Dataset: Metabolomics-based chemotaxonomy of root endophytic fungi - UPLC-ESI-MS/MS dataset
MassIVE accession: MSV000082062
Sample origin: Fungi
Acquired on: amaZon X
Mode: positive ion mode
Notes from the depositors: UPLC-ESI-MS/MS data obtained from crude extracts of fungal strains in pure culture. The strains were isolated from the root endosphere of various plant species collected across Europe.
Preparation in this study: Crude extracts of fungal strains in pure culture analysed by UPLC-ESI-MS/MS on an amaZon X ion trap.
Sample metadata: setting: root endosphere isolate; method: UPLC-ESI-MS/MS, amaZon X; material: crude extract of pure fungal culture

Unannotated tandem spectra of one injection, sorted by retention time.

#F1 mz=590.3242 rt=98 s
439.1447;100
346.0367;87
576.5219;74
439.9593;59
374.6782;54
366.4281;51
511.0850;51
556.0837;50
400.1239;48
465.0099;46
221.1804;46
571.0532;44
399.3672;44
474.8724;44
554.0444;42
574.0844;40
372.0853;40
440.1864;39

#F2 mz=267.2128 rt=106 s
121.1155;100
165.0842;53
224.9281;12
139.0406;5

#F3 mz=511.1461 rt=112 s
267.1051;100
487.0853;23
211.8067;21
449.1818;18
421.0218;16
497.8385;16
362.8992;12
474.0528;11
492.8040;9
446.7724;7
413.1466;7
436.7093;7
501.5497;7
475.1467;7
447.4592;7
436.0543;6
452.8345;6
426.3659;6

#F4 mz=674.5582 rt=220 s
504.1516;100
244.0964;49
505.1931;49
457.2718;7
655.4684;7
513.6783;6
582.1799;5
658.0959;5
576.9908;5
560.2406;5
549.2093;5
536.1495;5
602.0251;5
442.0531;5
233.2721;4
344.0843;4
489.0528;4
449.1891;3

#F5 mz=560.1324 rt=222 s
217.0499;100
419.9750;39
231.0634;26
541.2214;26
549.6157;26
529.8969;25
542.1268;23
525.7200;22
524.5536;22
414.4948;20
409.1779;20
514.0528;18
515.1926;16
446.9912;16
485.9594;16
157.0543;15
528.0684;15
522.8967;15

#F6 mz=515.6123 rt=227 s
413.2086;100
371.0430;45
414.1924;36
415.1709;33
269.0552;32
499.2220;18
270.1098;17
353.1159;16
309.9039;13
478.2719;12
497.3178;10
267.1683;10
253.1726;9
311.1854;9
496.2068;9
267.7098;8
290.2408;7
453.2638;7

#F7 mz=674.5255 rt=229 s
504.1440;100
244.0643;46
505.1503;44
646.6432;24
602.9127;14
463.0901;13
427.0490;11
657.2100;8
636.8030;8
332.1573;8
626.7405;8
552.4595;8
639.3426;7
306.1780;7
356.9906;7
489.1813;7
623.1473;7
658.1996;6

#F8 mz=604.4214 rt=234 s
489.1640;100
490.1447;23
461.1630;22
326.1371;17
360.1906;15
227.0749;9
554.1132;7
587.2728;6
507.1641;6
197.1227;5
292.9792;4
233.1197;4
245.0968;4
275.1194;4
462.1765;4
471.0511;3
392.1685;3
567.9772;3

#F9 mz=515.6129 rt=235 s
497.0872;100
386.1627;69
353.0218;63
237.9282;62
429.1467;60
478.0906;51
383.0760;51
293.1158;49
475.0979;49
371.0855;44
372.1156;43
334.9285;42
289.7737;36
513.6212;35
438.7404;34
292.0530;33
456.1471;33
241.2092;32

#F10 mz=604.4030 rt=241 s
489.1458;100
326.0867;27
490.0935;16
441.0386;14
556.7095;11
324.9289;11
418.9298;9
342.0676;8
293.0219;8
229.0291;7
507.2430;7
584.9778;7
360.1218;7
586.0258;6
491.1293;6
532.0531;6
261.0283;5
388.0845;5

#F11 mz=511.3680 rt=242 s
467.1429;100
284.9108;39
493.1636;36
495.1281;36
485.1784;29
251.0781;23
468.2236;23
494.2598;20
421.1270;20
377.9325;19
317.1781;18
302.9811;18
452.9301;16
292.0219;15
336.0530;15
419.3030;15
346.2112;15
447.1196;15

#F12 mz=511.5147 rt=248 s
495.0400;100
494.1184;32
349.7459;16
493.1755;13
276.1780;12
419.1573;11
467.0870;11
465.9894;11
243.0930;10
468.3208;10
491.8344;9
476.9603;8
261.0875;8
492.7777;8
401.2408;8
449.3664;7
318.1781;7
418.2107;6

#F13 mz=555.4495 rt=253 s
511.1855;100
423.2315;37
491.2583;34
327.9909;33
401.8656;23
536.2205;21
310.1511;21
450.2220;20
244.0651;18
494.1721;18
230.0694;16
466.3045;16
492.1789;14
440.2096;14
286.7099;14
498.1469;13
383.0534;13
332.1021;12

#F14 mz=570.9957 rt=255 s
511.2841;100
407.1022;90
554.0754;70
425.1107;63
499.7738;61
527.1535;54
528.1478;48
421.1969;46
396.1085;46
509.7415;44
327.9487;44
512.2489;44
219.0051;41
569.3232;40
487.1371;40
248.9308;39
360.8032;39
438.9547;39

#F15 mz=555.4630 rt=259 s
545.7094;100
533.7096;93
537.1252;93
349.8975;77
293.9906;63
511.1866;60
539.1864;55
244.0927;53
511.3888;50
491.0848;48
511.0088;47
420.3669;46
491.3710;46
510.1480;44
509.3969;40
524.1470;38
348.9808;35
469.1783;34

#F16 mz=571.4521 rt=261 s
527.1808;100
513.0847;89
553.1691;86
552.3887;80
552.0187;72
539.9912;71
562.3031;61
526.0671;60
483.2723;55
497.0031;48
532.0010;46
443.1784;44
486.7769;43
555.1135;42
342.9474;42
506.1471;41
529.1489;41
554.1444;39

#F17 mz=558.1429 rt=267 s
330.0338;100
327.1813;16
556.2479;15
474.9816;10
380.2340;9
349.1568;9
354.3007;9
352.6977;8
331.0430;8
321.1160;7
338.4041;7
282.8716;7
349.8339;7
521.1212;7
270.9214;7
314.1156;6
410.1154;6
513.3333;6

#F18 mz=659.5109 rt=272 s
489.1961;100
245.0368;35
490.1158;19
415.1821;18
246.0163;4
615.1760;4
621.7327;3
640.9930;3
650.9910;3
600.2412;3
642.2205;3
490.4369;3
536.3344;3
622.9601;2
369.9592;2
512.2734;2
344.1900;2
397.1417;2

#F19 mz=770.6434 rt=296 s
527.1473;100
753.3420;48
509.0934;26
525.0585;11
754.3469;10
724.1429;9
751.2488;8
734.9751;8
648.0186;7
555.4955;5
752.2043;5
646.9868;5
525.9192;5
732.9626;5
708.0222;4
649.3293;4
508.1039;4
653.0911;4

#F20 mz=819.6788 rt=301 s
755.2278;100
782.0388;92
770.9615;79
575.0178;78
698.1673;72
607.2195;68
728.1107;68
756.0825;59
754.9991;57
540.9507;57
775.5026;56
774.1480;55
760.4905;51
578.4289;48
722.4759;47
698.4971;46
727.2971;46
723.6159;45

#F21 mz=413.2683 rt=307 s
395.1158;100
323.0834;78
396.1031;24
347.0952;22
324.1099;6
348.0244;5
394.1506;5
377.1112;4
133.0249;4
250.9618;3
283.1402;3
177.0871;2
363.8349;2
384.1478;2
251.1223;2
157.0421;2
385.0217;2
317.1779;2

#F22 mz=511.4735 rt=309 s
267.0555;100
495.1513;36
492.1998;21
493.0902;20
449.2025;9
268.0924;7
451.0428;6
421.1659;5
475.1355;5
306.3383;5
467.2092;5
494.0271;5
493.2534;5
283.1293;5
472.0844;4
374.9643;4
334.9923;4
333.2110;4

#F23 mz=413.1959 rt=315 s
323.0918;100
395.1251;71
347.1326;25
324.1555;15
396.1758;10
251.1074;9
348.0801;4
284.2194;3
157.0320;3
353.1154;3
289.0114;3
393.2263;2
377.0699;2
199.0255;2
351.1830;2
397.0793;2
185.0190;2
231.8664;2

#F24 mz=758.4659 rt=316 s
588.1891;100
344.1497;48
589.2056;12
413.1226;10
588.9983;5
739.3458;3
345.1096;3
471.2630;3
669.2483;2
696.7407;2
641.2115;2
667.2400;2
570.1127;2
721.2839;2
378.0363;2

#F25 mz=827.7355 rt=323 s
559.2048;100
291.0818;38
560.1917;27
292.0459;6
561.2584;3

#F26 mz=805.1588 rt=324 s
413.1248;100
537.2332;74
269.1060;68
538.2054;23
414.1374;17
787.2859;16
649.3272;11
519.1628;10
693.3069;9
803.4827;7
767.0660;7
788.3672;7
381.1557;6
650.1479;6
270.1138;5
768.0799;5
536.7821;5
667.8038;4

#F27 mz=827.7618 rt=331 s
559.1958;100
291.1133;37
560.2444;35
561.1791;9
425.0384;4
790.1670;4
456.1872;4
291.9837;3
810.0689;3
515.3046;3
292.1673;3
777.1782;3
782.3658;2
693.3991;2

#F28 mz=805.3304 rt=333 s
537.2072;100
413.1049;55
269.1181;48
785.1463;45
787.3746;31
803.4171;28
742.0450;25
742.9520;25
772.7491;25
538.2067;23
575.0635;22
788.2579;20
760.4001;19
762.3679;19
458.1468;18
757.8826;18
786.1961;17
768.0407;17

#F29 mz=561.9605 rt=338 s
332.0615;100
497.1989;58
499.1764;30
382.8895;28
383.1233;28
498.1464;21
350.8898;19
383.3298;16
352.3820;13
357.0753;13
351.2379;13
350.0261;12
525.1312;12
354.4126;12
352.8628;11
526.0994;11
333.0404;11
514.1342;11

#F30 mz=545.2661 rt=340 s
316.0922;100
481.1646;47
526.1038;41
499.2108;35
317.1353;33
483.1328;30
315.0373;20
318.0807;18
510.1044;16
482.1852;15
511.1356;14
499.9968;10
525.8588;10
284.0398;10
335.9326;10
365.0780;10
319.0938;10
466.1110;9

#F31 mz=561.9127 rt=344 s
497.1797;100
542.1224;63
499.1355;52
543.1462;49
332.0995;36
505.0910;35
552.7429;34
504.1955;33
451.1062;33
545.1722;32
390.0858;31
498.1622;29
514.8988;29
351.3032;28
473.8657;28
531.2114;28
515.2119;27
407.2093;27

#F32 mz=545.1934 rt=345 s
527.1708;100
251.0337;92
528.0317;89
524.2421;87
481.1977;86
529.2705;69
498.0923;67
526.0803;63
509.1167;48
487.1480;41
501.0324;38
320.0280;37
462.1202;36
482.1793;34
529.7113;32
447.1403;31
473.5047;30
510.2157;30

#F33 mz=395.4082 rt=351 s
378.1693;100
379.1849;64
377.1835;44
365.0744;16
322.0531;15
267.9271;12
316.2618;12
291.1476;11
348.0602;10
184.9155;10
202.0531;10
347.1443;8
353.1177;8
226.0711;8
310.9923;8
333.0219;7
349.3657;7
283.8661;6

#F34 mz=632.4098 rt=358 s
614.2148;100
615.1750;29
596.1908;21
597.2917;6
613.0901;4
616.2571;4
587.2076;4
498.2118;3
586.3230;3
598.1583;3
613.3105;3
585.0778;2
444.0602;2
445.2103;2
568.1401;2
578.2172;2
442.0342;2
459.2421;2

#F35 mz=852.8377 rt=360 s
706.3984;100
707.3696;51
398.2985;21
708.4185;19
380.3228;7
399.2547;6
816.0930;4
741.2407;4
790.3126;3
814.2256;3
833.2266;3
449.0387;3
834.1362;3
788.1586;3
560.2479;3
816.9623;3
834.6040;3
832.1927;2

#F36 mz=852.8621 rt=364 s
706.3793;100
707.3667;33
398.3091;14
850.5033;13
834.3373;12
708.3980;12
704.4162;10
816.0419;9
677.1783;7
719.2050;7
821.3992;6
751.7161;6
605.1470;6
805.0283;5
550.9478;5
838.9281;5
641.1470;5
678.3246;4

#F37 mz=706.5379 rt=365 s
687.2027;100
560.3152;88
688.0801;40
561.2980;27
644.3255;25
377.1285;25
379.0382;23
389.0744;21
542.0603;21
645.1371;21
688.3959;20
558.0809;20
351.1586;19
617.0987;19
643.1459;19
544.0364;19
476.1155;19
556.8226;18

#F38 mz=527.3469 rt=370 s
509.0896;100
397.1266;94
511.1979;78
510.1129;78
436.1157;74
320.2263;69
421.8300;68
300.9837;63
463.1333;61
480.0409;60
490.3198;57
301.9386;52
427.1028;52
508.0650;49
434.8656;48
344.0621;47
284.0725;46
239.1024;43

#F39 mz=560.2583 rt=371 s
428.1537;100
415.1733;61
285.0719;46
298.0865;44
543.1208;23
446.1695;20
525.1404;17
526.1047;16
528.2692;15
429.0491;12
542.1586;12
544.1941;11
314.0688;11
334.8345;10
405.1137;10
410.1188;10
467.1041;9
283.1117;9

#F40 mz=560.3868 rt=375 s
428.1320;100
415.1561;81
285.0599;69
298.0704;48
429.1900;18
416.2031;16
446.1331;11
286.1193;10
542.1543;10
543.2070;7
415.4202;6
530.1313;6
283.1369;6
544.2375;6
541.1158;6
369.0094;5
500.1905;5
305.0781;5

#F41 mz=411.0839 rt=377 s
215.9871;100
185.0042;83
283.1218;54
216.9531;51
218.9878;50
391.0438;39
217.9404;36
393.2050;33
284.1369;32
200.9422;27
299.1405;26
214.9447;22
394.2971;22
311.9754;22
322.9891;21
293.0533;20
162.1460;19
288.9235;19

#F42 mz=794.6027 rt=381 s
614.2256;100
776.2684;50
615.1862;33
777.2779;16
444.1758;12
612.2403;9
632.1936;9
774.2614;9
630.2454;7
631.2536;5
586.2693;5
616.1464;4
388.1513;4
445.1615;4
633.3857;3
775.2599;3
455.0755;3
778.3312;3

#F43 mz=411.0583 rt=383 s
283.0995;100
391.2267;80
393.2007;56
391.9195;55
363.1628;55
394.0801;54
190.0368;49
392.1709;46
216.9590;44
333.3342;41
350.0220;37
381.2093;36
347.0528;36
345.1412;33
313.0701;31
288.7608;31
289.0213;30
255.2278;26

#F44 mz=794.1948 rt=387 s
630.1915;100
614.2172;87
612.2227;78
774.2584;68
776.3144;49
775.2744;37
632.1693;30
631.2463;29
613.2182;26
442.1324;24
444.1685;15
777.2972;14
615.2515;13
756.2775;10
633.2698;9
604.1484;8
757.3625;8
729.3870;8

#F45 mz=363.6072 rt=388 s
209.0576;100
345.2080;43
210.0761;16
346.1434;13
344.2336;13
316.0659;5
361.2094;5
320.0516;5
251.0831;4
198.9270;3
327.3343;3
260.9594;3
303.1784;3
177.2060;2

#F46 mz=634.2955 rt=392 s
616.2241;100
617.2388;27
615.2078;23
598.2699;16
508.2376;10
570.2604;9
458.1113;7
430.1927;7
618.1544;7
599.1959;4
458.2737;4
534.2027;4
446.2005;4
408.2080;4
372.1835;4
440.1521;4
589.1725;3
354.2504;3

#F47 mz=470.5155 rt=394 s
452.2216;100
300.1137;34
453.2126;27
244.1115;21
434.2217;20
226.1208;19
254.1214;16
282.1216;13
236.1140;8
264.0502;7
238.1207;7
435.2257;6
208.1239;5
227.0899;4
209.1561;4
301.0569;3
454.2127;3
192.1350;3

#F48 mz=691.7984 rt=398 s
434.0579;100
478.0615;50
436.0394;28
432.0987;25
320.0280;22
577.0605;20
532.0693;16
564.0745;15
435.0437;14
301.9965;13
480.0788;13
479.0197;8
450.0787;8
318.0076;8
322.0031;7
534.1079;5
433.1168;5
514.0256;5

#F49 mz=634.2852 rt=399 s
615.2028;100
616.2120;80
445.1913;22
617.2203;20
390.1637;18
598.2673;16
589.0148;13
458.2177;12
598.9667;11
444.0847;11
587.1395;10
570.2324;9
511.0281;9
388.1074;9
384.6929;8
440.2129;8
573.5869;8
312.2657;8

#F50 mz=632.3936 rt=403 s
614.2490;100
615.1879;36
444.1734;13
586.2534;8
616.1926;8
445.1604;6
388.1573;5
596.2383;4
612.2847;2
370.1845;2
568.3077;2
587.2645;2

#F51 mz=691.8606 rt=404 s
434.0871;100
478.0477;60
436.0836;41
432.0884;36
320.0151;26
532.0771;23
577.0616;23
435.0771;22
564.1050;19
480.0386;16
479.0436;13
321.9932;13
318.0250;11
302.0113;10
364.0144;10
450.0752;9
534.0602;7
304.0223;7

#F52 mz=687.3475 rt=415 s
412.1622;100
555.1598;53
542.1993;50
543.2114;20
556.1749;16
413.1551;14
493.1736;9
410.1235;9
425.1450;6
267.0782;5
573.1299;4
669.2125;4
650.0509;4
280.1212;3
429.1248;3
397.1277;3
414.1811;3
667.2006;2

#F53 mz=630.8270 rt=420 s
612.2014;100
442.1396;32
613.2094;32
614.1803;30
584.2147;13
443.1057;11
386.0885;7
460.0925;7
585.2620;6
406.1879;5
444.1869;5
586.2158;5
388.1362;5
566.1064;4
596.1888;4
462.1486;4
461.1954;3
594.1971;3

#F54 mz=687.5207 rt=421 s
555.1843;100
542.1655;75
412.1760;58
425.1708;51
543.1547;42
556.1404;27
523.1766;26
426.0862;19
280.0128;16
668.1908;16
413.1249;14
669.1528;13
397.2135;11
545.9755;11
573.1896;11
267.0928;10
596.6045;9
358.0255;8

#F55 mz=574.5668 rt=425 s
528.1687;100
348.1215;92
556.1725;65
529.1730;34
177.9914;25
538.1922;21
404.0724;21
557.1652;20
510.1796;15
349.0800;14
555.2029;13
226.0566;12
259.0104;12
386.0675;12
539.1600;10
558.1356;9
358.1710;8
530.1981;8

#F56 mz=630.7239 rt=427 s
614.2164;100
612.1500;55
613.1687;33
442.1466;17
596.1687;8
406.1982;7
611.1469;7
326.2565;5
595.1956;4
388.2045;4
386.0891;4
584.0300;4
593.1685;4
566.1429;4
516.1736;4
443.0602;3
441.1616;3
594.0670;3

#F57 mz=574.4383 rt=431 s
556.9440;100
556.2292;83
387.8864;77
240.9537;75
556.0151;71
528.2004;71
557.1606;59
558.1622;59
314.0992;56
449.4919;56
320.1024;52
351.1090;51
555.3139;51
537.9953;49
178.0365;44
484.3739;44
510.0688;43
481.3493;43

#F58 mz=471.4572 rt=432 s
425.1578;100
453.2613;45
452.2402;42
312.1399;40
391.1929;21
426.1865;19
454.0882;19
407.0988;18
434.1272;16
300.1050;11
313.0357;11
358.2275;10
427.2070;10
419.2104;9
244.1049;9
390.2204;9
383.1646;8
238.1277;8

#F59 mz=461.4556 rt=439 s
285.0804;100
327.2278;92
269.1424;70
337.1323;66
309.1562;66
313.1400;57
345.2346;55
425.3181;52
267.1823;52
355.1935;50
297.1971;44
271.1133;36
444.2457;32
310.1817;32
249.1280;31
443.3350;30
426.3152;30
295.1936;30

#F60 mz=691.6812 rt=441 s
478.0309;100
434.1008;98
436.0547;39
564.0926;37
429.0908;27
301.9767;26
480.1019;23
432.0603;16
319.9910;14
363.9804;13
479.0783;13
347.9687;13
435.0502;12
559.0719;12
566.0575;12
303.9482;11
670.7407;10
577.0842;10

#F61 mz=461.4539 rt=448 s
443.1828;100
445.1412;70
442.1957;68
407.1727;52
295.1893;39
390.1570;36
425.2709;36
309.2404;35
379.4594;35
366.3507;34
408.3032;34
267.1458;33
327.1403;32
189.1047;32
285.1479;31
313.1406;29
354.1880;29
349.1348;28

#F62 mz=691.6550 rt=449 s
577.0640;100
434.0392;43
579.0654;38
418.0557;28
532.0921;26
478.0369;26
564.0718;25
450.0433;22
675.2516;20
578.1047;20
429.0122;17
317.9756;17
319.9655;14
463.0808;14
664.1595;13
559.0236;13
335.9629;12
672.2582;12

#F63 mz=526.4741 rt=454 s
508.2002;100
356.1138;99
300.1354;39
282.1233;27
509.2425;25
338.0994;23
301.0471;22
507.2046;21
299.0826;19
357.2086;13
481.1699;11
498.2494;11
480.1212;10
465.2007;10
491.1920;9
348.0789;7
426.1403;7
483.1617;7

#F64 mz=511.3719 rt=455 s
482.2264;100
411.1110;75
347.1625;21
483.1705;19
465.2111;18
410.1420;16
451.1656;15
412.2309;13
363.0888;10
493.1212;9
495.2672;8
492.2711;7
346.2203;6
346.0234;5
466.1545;5
453.2368;5
302.1121;5
284.0778;5

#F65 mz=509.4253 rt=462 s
481.2043;100
410.1234;95
346.1472;31
482.1372;26
411.1816;23
464.2032;21
362.1569;18
301.1442;10
465.2044;9
409.7043;9
410.8853;8
311.0693;7
283.1268;7
438.2031;6
365.1309;6
312.0295;5
317.1692;5
247.0978;4

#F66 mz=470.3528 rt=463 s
452.2423;100
300.0757;45
453.2338;42
244.1371;23
254.1091;15
451.1451;14
434.3095;10
264.0830;10
226.0660;10
282.2097;9
209.0854;9
435.3161;6
151.1157;6
407.1982;6
442.0758;6
180.1725;5
237.9934;5
423.1232;5

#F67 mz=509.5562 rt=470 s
481.1931;100
410.1631;59
491.1516;49
282.9963;28
492.1291;28
464.1507;22
482.0437;21
493.2483;18
346.1795;17
397.0617;14
411.0994;12
301.2791;11
285.1040;10
362.1369;9
465.1049;9
398.1185;7
249.0413;7
410.8046;6

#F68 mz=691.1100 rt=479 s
672.0806;100
434.0406;97
348.0053;78
559.0693;73
577.1260;72
671.2865;68
301.9582;57
561.1020;50
689.2766;44
629.0948;42
439.1268;41
445.0851;41
673.2458;41
564.0543;41
431.0990;41
478.0510;39
643.9120;35
666.3749;35

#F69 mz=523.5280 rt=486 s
495.2277;100
410.1012;53
424.1486;40
478.1972;24
360.1394;23
496.2126;21
425.0865;17
376.1610;15
411.1077;13
365.1516;7
423.7664;7
377.0891;7
283.1583;6
497.2607;6
479.2121;6
361.1178;5
312.0921;5
315.2168;5

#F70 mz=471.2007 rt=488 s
425.1740;100
409.2090;34
452.2190;24
426.1552;23
453.2045;18
454.1578;14
453.3864;14
451.2506;12
428.7404;11
410.2254;11
322.2253;10
321.1281;10
435.1569;10
323.1233;9
381.4594;9
358.0478;8
360.3970;8
461.3019;8

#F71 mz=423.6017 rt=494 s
251.0416;100
407.3091;61
351.1346;49
295.1412;48
405.1470;42
369.0894;35
277.1812;34
405.3277;28
349.0727;27
296.1300;26
223.0431;25
265.0740;24
360.1725;24
323.0842;24
173.9279;21
245.9679;21
235.0532;19
333.2355;19

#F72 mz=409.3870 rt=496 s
269.0289;100
285.1080;99
255.0504;86
391.2262;38
335.1988;30
283.2284;24
270.0609;24
392.1137;17
372.2063;16
183.8998;15
190.1074;15
231.1465;15
297.2755;15
256.0833;12
286.0618;11
363.1786;10
236.0203;10
295.1467;9

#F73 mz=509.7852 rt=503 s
491.1716;100
283.0327;52
492.1996;21
249.0497;19
265.0240;18
353.0578;17
493.1501;11
247.0417;9
251.1282;6
447.1401;6
281.0836;5
284.0667;4
285.0471;4
490.2473;4
365.0838;3
335.1363;3
366.0898;3
463.2533;3

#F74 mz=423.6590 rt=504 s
405.2206;100
407.0823;56
404.2685;42
407.3422;33
251.0860;25
363.2054;24
406.1831;23
360.1472;19
392.1160;19
189.1310;19
267.2429;18
295.0229;17
408.7412;16
389.2829;16
332.0530;16
379.1782;15
351.8026;15
341.1783;15
